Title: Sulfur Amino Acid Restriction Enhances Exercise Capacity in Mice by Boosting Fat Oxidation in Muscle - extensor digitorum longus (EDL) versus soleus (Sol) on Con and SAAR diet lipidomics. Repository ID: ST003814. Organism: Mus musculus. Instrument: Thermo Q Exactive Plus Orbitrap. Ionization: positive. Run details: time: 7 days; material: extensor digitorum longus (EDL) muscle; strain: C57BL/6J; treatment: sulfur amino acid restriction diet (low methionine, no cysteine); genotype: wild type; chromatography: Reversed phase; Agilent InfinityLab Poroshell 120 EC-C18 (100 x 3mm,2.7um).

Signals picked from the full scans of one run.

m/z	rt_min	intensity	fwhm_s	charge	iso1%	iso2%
683.181	5.60	9.8e5	9	2	44	-
661.168	5.60	9.8e5	10	-	-	-
682.930	5.60	7.1e5	9	2	96	-
904.563	5.60	6.7e5	10	3	147	-
697.682	5.60	4.7e5	10	-	-	-
694.188	5.63	1.0e6	7	2	44	-
705.194	5.63	9.6e5	9	-	-	-
716.201	5.63	9.5e5	10	2	52	-
693.937	5.63	8.3e5	7	2	99	-
704.943	5.63	7.1e5	9	2	109	-
933.913	5.63	6.1e5	10	3	136	-
919.238	5.63	6.0e5	9	3	139	-
948.588	5.63	5.8e5	9	3	135	-
567.562	5.63	4.1e5	6	-	-	-
558.957	5.63	4.0e5	9	-	-	-
576.768	5.63	4.0e5	9	-	-	-
567.963	5.63	3.9e5	7	-	-	-
559.158	5.63	3.9e5	7	-	-	-
730.702	5.63	3.8e5	9	-	-	-
705.696	5.63	3.7e5	10	-	-	-
741.709	5.63	3.5e5	11	-	-	-
730.953	5.63	3.4e5	9	-	-	-
605.779	5.63	2.9e5	6	-	-	-
558.757	5.63	2.8e5	9	-	-	-
727.207	5.65	1.2e6	7	-	-	-
749.220	5.65	1.1e6	7	-	-	-
738.214	5.65	9.9e5	9	-	-	-
715.950	5.65	7.7e5	9	2	105	-
737.963	5.65	7.4e5	10	2	135	-
594.178	5.65	6.4e5	9	-	-	-
726.957	5.65	6.2e5	9	2	140	-
585.373	5.65	5.2e5	9	-	-	-
963.264	5.65	5.0e5	9	3	141	-
576.568	5.65	4.8e5	9	-	-	-
594.377	5.65	4.7e5	7	-	-	-
567.762	5.65	4.6e5	7	-	-	-
738.715	5.65	4.1e5	10	-	-	-
727.709	5.65	3.9e5	10	-	-	-
585.172	5.65	3.9e5	7	-	-	-
752.467	5.65	3.2e5	13	2	108	-
596.974	5.65	3.2e5	9	-	-	-
752.715	5.65	3.1e5	10	-	-	-
763.972	5.65	3.0e5	11	-	-	-
763.722	5.65	2.9e5	10	-	-	-
774.979	5.65	2.6e5	7	-	-	-
585.774	5.65	2.6e5	7	-	-	-
741.458	5.65	2.3e5	7	2	121	-
614.785	5.65	2.2e5	6	-	-	-
576.969	5.65	2.2e5	9	-	-	-
771.233	5.67	1.3e6	9	2	49	-
760.227	5.67	1.0e6	9	2	52	-
781.989	5.67	8.2e5	7	2	113	-
748.969	5.67	7.2e5	7	2	117	-
759.976	5.67	6.6e5	9	2	130	-
620.594	5.67	6.4e5	10	-	-	-
611.789	5.67	6.2e5	9	-	-	-
978.274	5.67	6.1e5	10	3	93	-
603.184	5.67	5.7e5	9	-	-	-
602.983	5.67	5.6e5	9	-	-	-
629.600	5.67	5.0e5	10	-	-	-
620.794	5.67	4.8e5	9	-	-	-
629.800	5.67	4.7e5	7	-	-	-
611.989	5.67	4.6e5	13	-	-	-
749.722	5.67	4.6e5	10	-	-	-
602.783	5.67	4.5e5	9	-	-	-
629.198	5.67	4.4e5	9	-	-	-
620.393	5.67	3.6e5	7	-	-	-
611.588	5.67	3.6e5	11	-	-	-
992.615	5.67	2.9e5	7	3	157	-
796.741	5.67	2.9e5	10	-	-	-
603.384	5.67	2.9e5	6	-	-	-
785.735	5.67	2.8e5	10	-	-	-
807.748	5.67	2.8e5	10	-	-	-
632.395	5.67	2.6e5	6	-	-	-
594.579	5.67	2.5e5	7	-	-	-
774.728	5.67	2.3e5	7	-	-	-
641.000	5.67	2.2e5	7	-	-	-
649.805	5.67	2.0e5	6	-	-	-
782.240	5.70	1.2e6	7	-	-	-
804.504	5.70	1.1e6	10	-	-	-
793.246	5.70	1.0e6	9	2	51	-
804.253	5.70	9.9e5	9	2	63	-
647.009	5.70	7.5e5	9	-	-	-
792.996	5.70	7.1e5	9	2	135	-
638.204	5.70	7.0e5	9	-	-	-
770.982	5.70	6.8e5	10	2	147	-
629.399	5.70	6.8e5	9	-	-	-
815.009	5.70	6.7e5	9	2	138	-
826.015	5.70	6.6e5	10	2	146	-
638.404	5.70	6.4e5	7	-	-	-
782.741	5.70	5.4e5	9	-	-	-
647.210	5.70	5.3e5	10	-	-	-
638.605	5.70	4.7e5	9	-	-	-
646.809	5.70	4.3e5	9	-	-	-
647.410	5.70	3.7e5	10	-	-	-
620.995	5.70	3.5e5	9	-	-	-
556.856	5.70	2.8e5	10	-	-	-
796.491	5.70	2.4e5	10	2	96	-
819.005	5.70	2.4e5	11	-	-	-
632.195	5.70	2.3e5	6	-	-	-
829.761	5.70	2.1e5	6	-	-	-
815.260	5.72	1.1e6	9	2	57	-
826.266	5.72	9.8e5	9	2	55	-
848.279	5.72	9.5e5	10	2	60	-
848.530	5.72	9.3e5	9	-	-	-
837.523	5.72	8.9e5	10	-	-	-
837.273	5.72	8.7e5	9	2	83	-
655.815	5.72	8.0e5	7	-	-	-
691.236	5.72	7.5e5	9	-	-	-
673.425	5.72	7.5e5	9	-	-	-
664.620	5.72	7.0e5	9	-	-	-
682.430	5.72	6.9e5	10	-	-	-
664.820	5.72	6.4e5	10	-	-	-
656.015	5.72	6.3e5	9	-	-	-
673.626	5.72	6.3e5	10	-	-	-
682.230	5.72	5.9e5	10	-	-	-
837.022	5.72	5.3e5	9	1	70	-
665.021	5.72	4.6e5	10	-	-	-
638.004	5.72	4.4e5	10	-	-	-
656.216	5.72	4.4e5	7	-	-	-
673.224	5.72	4.3e5	11	-	-	-
655.614	5.72	4.2e5	10	-	-	-
682.029	5.72	4.1e5	9	-	-	-
673.826	5.72	3.7e5	10	-	-	-
690.835	5.72	3.7e5	10	-	-	-
564.193	5.72	3.3e5	7	-	-	-
805.005	5.72	3.1e5	9	-	-	-
840.767	5.72	2.5e5	7	-	-	-
549.685	5.72	2.5e5	9	-	-	-
841.018	5.72	2.1e5	7	-	-	-
859.286	5.74	7.7e5	9	2	75	-
870.292	5.74	7.5e5	10	2	76	-
881.299	5.74	7.5e5	9	-	-	-
691.035	5.74	7.2e5	9	-	-	-
903.312	5.74	7.1e5	9	-	-	-
699.841	5.74	7.1e5	7	-	-	-
708.846	5.74	6.2e5	9	-	-	-
700.041	5.74	5.9e5	10	-	-	-
717.451	5.74	5.4e5	9	-	-	-
717.652	5.74	5.2e5	7	-	-	-
848.028	5.74	4.9e5	9	1	52	-
691.436	5.74	4.9e5	9	-	-	-
859.035	5.74	4.9e5	9	2	145	-
870.041	5.74	4.5e5	10	2	148	-
593.544	5.74	4.2e5	9	-	-	-
700.242	5.74	4.2e5	9	-	-	-
726.658	5.74	3.9e5	7	-	-	-
564.361	5.74	3.9e5	10	-	-	-
903.813	5.74	3.8e5	9	-	-	-
892.055	5.74	3.7e5	9	2	155	-
579.036	5.74	3.7e5	7	-	-	-
608.387	5.74	3.6e5	10	-	-	-
578.869	5.74	3.6e5	7	-	-	-
593.711	5.74	3.4e5	10	-	-	-
571.531	5.74	3.3e5	11	3	75	-
699.640	5.74	3.0e5	10	-	-	-
586.207	5.74	2.8e5	10	-	-	-
571.364	5.74	2.8e5	10	3	120	-
862.780	5.74	2.5e5	7	-	-	-
709.248	5.74	2.5e5	7	-	-	-
700.442	5.74	2.3e5	11	-	-	-
904.064	5.74	2.3e5	10	-	-	-
593.878	5.74	2.2e5	9	-	-	-
691.637	5.74	2.2e5	9	-	-	-
578.701	5.74	2.1e5	9	-	-	-
881.550	5.77	6.9e5	10	-	-	-
892.305	5.77	6.4e5	9	2	65	-
726.457	5.77	5.7e5	7	-	-	-
914.318	5.77	5.5e5	9	2	57	-
914.569	5.77	5.2e5	9	-	-	-
925.576	5.77	4.8e5	10	-	-	-
903.563	5.77	4.7e5	10	-	-	-
925.325	5.77	4.5e5	7	2	68	-
717.852	5.77	4.3e5	10	-	-	-
735.062	5.77	4.2e5	9	-	-	-
726.056	5.77	4.1e5	7	-	-	-
752.872	5.77	4.0e5	10	-	-	-
600.882	5.77	3.9e5	9	3	64	-
936.332	5.77	3.9e5	7	2	77	-
752.672	5.77	3.8e5	7	-	-	-
717.251	5.77	3.5e5	7	-	-	-
601.049	5.77	3.5e5	9	-	-	-
615.724	5.77	3.4e5	10	-	-	-
882.051	5.77	3.1e5	7	-	-	-
947.338	5.77	3.1e5	9	-	-	-
753.073	5.77	3.1e5	7	-	-	-
608.219	5.77	3.0e5	10	3	72	-
630.400	5.77	2.7e5	6	-	-	-
914.068	5.77	2.5e5	9	-	-	-
761.878	5.77	2.4e5	10	-	-	-
586.039	5.77	2.2e5	9	3	151	-
925.075	5.77	2.1e5	9	-	-	-
743.867	5.79	5.1e5	9	-	-	-
744.067	5.79	4.1e5	10	-	-	-
761.678	5.79	3.7e5	7	-	-	-
947.589	5.79	3.5e5	9	-	-	-
936.583	5.79	3.2e5	10	-	-	-
770.282	5.79	2.7e5	10	-	-	-
958.596	5.79	2.7e5	9	-	-	-
630.232	5.79	2.6e5	9	3	68	-
